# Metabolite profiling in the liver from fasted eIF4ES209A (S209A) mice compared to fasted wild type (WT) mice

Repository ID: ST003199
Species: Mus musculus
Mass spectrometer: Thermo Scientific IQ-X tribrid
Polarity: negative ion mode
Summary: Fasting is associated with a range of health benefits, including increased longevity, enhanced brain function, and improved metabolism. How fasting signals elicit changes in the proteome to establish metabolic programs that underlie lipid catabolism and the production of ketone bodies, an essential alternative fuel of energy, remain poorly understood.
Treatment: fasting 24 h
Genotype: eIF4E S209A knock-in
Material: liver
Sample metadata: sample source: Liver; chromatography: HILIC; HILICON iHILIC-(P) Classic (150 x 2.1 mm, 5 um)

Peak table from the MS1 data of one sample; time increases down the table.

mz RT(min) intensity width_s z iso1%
207.004 5.02 1.8e4 9 - -
203.067 5.02 1.4e4 29 - -
258.783 5.02 1.1e4 11 - -
429.092 5.02 1.0e4 6 - -
110.985 5.05 9.7e4 9 - -
260.096 5.05 4.6e4 18 1 18
359.039 5.05 2.6e4 9 - -
178.815 5.05 1.9e4 15 - -
341.076 5.05 1.9e4 6 - -
375.166 5.05 1.4e4 8 - -
176.817 5.05 1.1e4 14 - -
199.073 5.08 1.6e5 11 1 8
190.051 5.08 2.1e4 9 - -
207.078 5.08 1.8e4 9 - -
185.012 5.08 1.5e4 11 - -
376.119 5.08 1.5e4 11 - -
155.083 5.08 1.4e4 11 - -
169.098 5.10 1.6e5 11 1 8
109.041 5.10 1.2e5 8 - -
88.040 5.10 8.9e4 12 - -
118.051 5.10 5.5e4 8 - -
160.062 5.10 5.2e4 11 - -
159.078 5.10 3.4e4 8 - -
176.093 5.10 2.6e4 9 - -
188.093 5.10 2.5e4 12 - -
86.025 5.10 1.9e4 12 - -
278.125 5.10 1.9e4 15 - -
158.046 5.10 1.5e4 14 - -
156.043 5.10 1.4e4 9 - -
93.046 5.10 1.3e4 12 - -
162.077 5.10 1.3e4 6 - -
134.082 5.10 1.3e4 8 - -
300.145 5.10 1.1e4 9 - -
132.030 5.10 1.1e4 11 - -
453.103 5.10 1.0e4 9 - -
384.153 5.13 7.6e4 9 1 15
142.999 5.13 4.9e4 9 - -
175.025 5.13 3.8e4 8 - -
267.091 5.13 2.6e4 14 - -
202.109 5.13 2.5e4 11 - -
406.135 5.13 2.5e4 8 - -
155.041 5.13 2.1e4 6 - -
121.051 5.13 1.8e4 9 - -
158.119 5.13 1.7e4 8 - -
178.055 5.13 1.3e4 11 - -
302.143 5.13 1.1e4 9 - -
535.155 5.15 1.6e5 8 1 23
146.046 5.15 9.0e4 12 1 7
478.162 5.15 6.7e4 11 1 21
307.105 5.15 4.7e4 8 - -
470.190 5.15 4.5e4 8 1 21
281.089 5.15 4.2e4 8 - -
769.313 5.15 4.0e4 8 1 34
241.108 5.15 4.0e4 11 - -
184.098 5.15 3.6e4 11 - -
128.072 5.15 3.0e4 11 - -
738.271 5.15 2.9e4 6 - -
652.234 5.15 2.3e4 6 - -
855.349 5.15 1.7e4 6 - -
587.269 5.15 1.2e4 6 - -
160.098 5.15 9.9e3 8 - -
123.902 5.18 1.3e5 9 - -
125.900 5.18 6.1e4 9 - -
190.072 5.18 4.6e4 12 - -
289.056 5.18 2.9e4 9 - -
256.119 5.18 2.1e4 23 - -
127.897 5.18 2.0e4 9 - -
557.137 5.18 1.3e4 9 - -
88.988 5.20 1.1e5 25 - -
76.238 5.20 2.8e4 8 - -
406.166 5.20 1.5e4 8 - -
889.258 5.20 1.5e4 8 - -
132.868 5.20 1.1e4 8 - -
304.123 5.20 1.1e4 11 - -
408.091 5.23 8.2e4 9 1 15
300.128 5.23 4.1e4 11 1 14
203.542 5.23 1.9e4 8 - -
76.240 5.23 1.9e4 8 - -
445.603 5.23 1.4e4 8 - -
294.101 5.23 1.2e4 9 - -
301.141 5.23 1.2e4 8 - -
337.044 5.25 6.1e4 12 1 10
130.093 5.25 3.1e4 11 - -
366.104 5.25 2.4e4 15 - -
441.089 5.25 1.5e4 8 - -
367.118 5.25 1.5e4 9 - -
708.124 5.25 1.3e4 8 - -
151.038 5.25 1.2e4 12 - -
419.107 5.25 1.0e4 6 - -
99.045 5.28 5.9e4 12 - -
173.093 5.28 5.3e4 14 - -
151.019 5.28 4.0e4 14 - -
151.017 5.28 1.8e4 11 2 26
152.023 5.31 9.4e4 12 1 6
108.020 5.31 6.9e4 11 - -
362.114 5.31 6.1e4 11 1 14
325.042 5.31 6.1e4 8 - -
418.129 5.31 4.0e4 11 1 16
170.997 5.31 3.9e4 45 - -
303.060 5.31 2.4e4 12 - -
341.016 5.31 1.3e4 8 - -
126.031 5.31 1.3e4 14 - -
231.124 5.31 1.2e4 15 - -
249.003 5.31 1.1e4 9 - -
300.040 5.33 4.7e4 45 1 9
305.030 5.33 3.5e4 11 - -
133.102 5.33 2.7e4 12 - -
134.028 5.33 1.4e4 11 - -
239.093 5.36 4.6e4 9 - -
250.952 5.36 3.6e4 15 - -
195.103 5.36 3.6e4 9 - -
214.022 5.36 1.7e4 14 - -
286.130 5.36 1.6e4 8 - -
298.112 5.36 1.5e4 9 - -
196.029 5.38 5.5e4 17 1 8
218.067 5.38 4.8e4 9 - -
116.929 5.38 4.5e4 22 - -
100.040 5.38 3.7e4 23 - -
254.016 5.38 3.2e4 17 - -
192.034 5.38 3.1e4 17 - -
350.110 5.38 2.9e4 11 - -
173.082 5.38 2.6e4 9 - -
316.177 5.38 2.2e4 11 - -
182.057 5.38 1.4e4 9 - -
155.108 5.38 1.4e4 19 - -
231.088 5.38 1.2e4 9 - -
209.067 5.38 1.2e4 11 - -
418.184 5.38 1.1e4 29 - -
82.954 5.38 1.1e4 22 - -
340.070 5.38 1.0e4 9 - -
140.072 5.41 1.4e5 39 1 8
215.056 5.41 7.0e4 63 1 11
113.025 5.41 5.7e4 16 - -
314.161 5.41 5.6e4 11 1 17
206.067 5.41 5.5e4 8 - -
199.038 5.41 4.8e4 6 - -
103.999 5.41 2.4e4 77 - -
185.082 5.41 2.1e4 16 - -
229.108 5.41 1.9e4 16 - -
223.083 5.41 1.8e4 9 - -
201.035 5.41 1.5e4 6 - -
345.023 5.41 1.3e4 12 - -
124.991 5.43 1.1e5 23 - -
121.030 5.43 9.2e4 40 1 8
184.062 5.43 6.0e4 37 1 11
390.134 5.43 5.4e4 9 1 17
157.051 5.43 5.0e4 96 - -
145.062 5.43 4.7e4 9 - -
229.072 5.43 2.8e4 36 - -
152.002 5.43 1.6e4 19 - -
236.005 5.43 1.4e4 14 - -
233.078 5.43 1.2e4 9 - -
270.171 5.43 1.0e4 8 - -
202.109 5.46 5.0e4 9 - -
127.077 5.46 4.8e4 14 - -
261.066 5.46 1.6e4 9 - -
212.835 5.46 1.4e4 9 - -
95.980 5.46 1.4e4 105 - -
105.936 5.46 1.4e4 12 - -
377.143 5.46 1.4e4 12 - -
270.101 5.46 1.4e4 16 - -
214.833 5.46 1.3e4 11 - -
187.085 5.46 1.1e4 8 - -
100.004 5.46 1.0e4 74 - -
322.046 5.49 1.6e5 11 1 9
105.019 5.49 1.3e5 14 - -
91.030 5.49 9.5e4 23 1 5
217.108 5.49 7.2e4 12 1 11
96.009 5.49 4.4e4 25 - -
305.020 5.49 3.9e4 12 - -
136.040 5.49 3.3e4 9 - -
255.110 5.49 2.8e4 12 - -
230.103 5.49 2.5e4 9 - -
127.897 5.49 1.6e4 19 - -
394.147 5.49 1.5e4 6 - -
374.086 5.49 1.1e4 6 - -
248.114 5.49 1.0e4 9 - -
123.902 5.51 1.2e5 17 - -
414.170 5.51 3.7e4 8 - -
283.078 5.51 3.3e4 8 - -
180.034 5.51 1.4e4 9 - -
172.958 5.51 1.3e4 17 - -
392.168 5.51 1.1e4 14 - -
302.055 5.54 1.1e5 17 - -
125.900 5.54 5.4e4 17 - -
222.098 5.54 4.9e4 11 - -
254.034 5.54 4.5e4 16 - -
225.099 5.54 4.2e4 9 - -
225.064 5.54 2.2e4 8 - -
254.104 5.54 1.6e4 22 - -
116.051 5.54 1.5e4 9 - -
166.058 5.54 1.1e4 8 - -
223.798 5.54 1.1e4 11 - -
132.067 5.56 7.8e4 8 - -
268.050 5.56 4.1e4 9 - -
358.187 5.56 2.4e4 12 - -
344.146 5.56 2.2e4 9 - -
125.036 5.56 1.7e4 80 - -
261.041 5.56 1.5e4 6 - -
404.168 5.56 1.4e4 20 - -
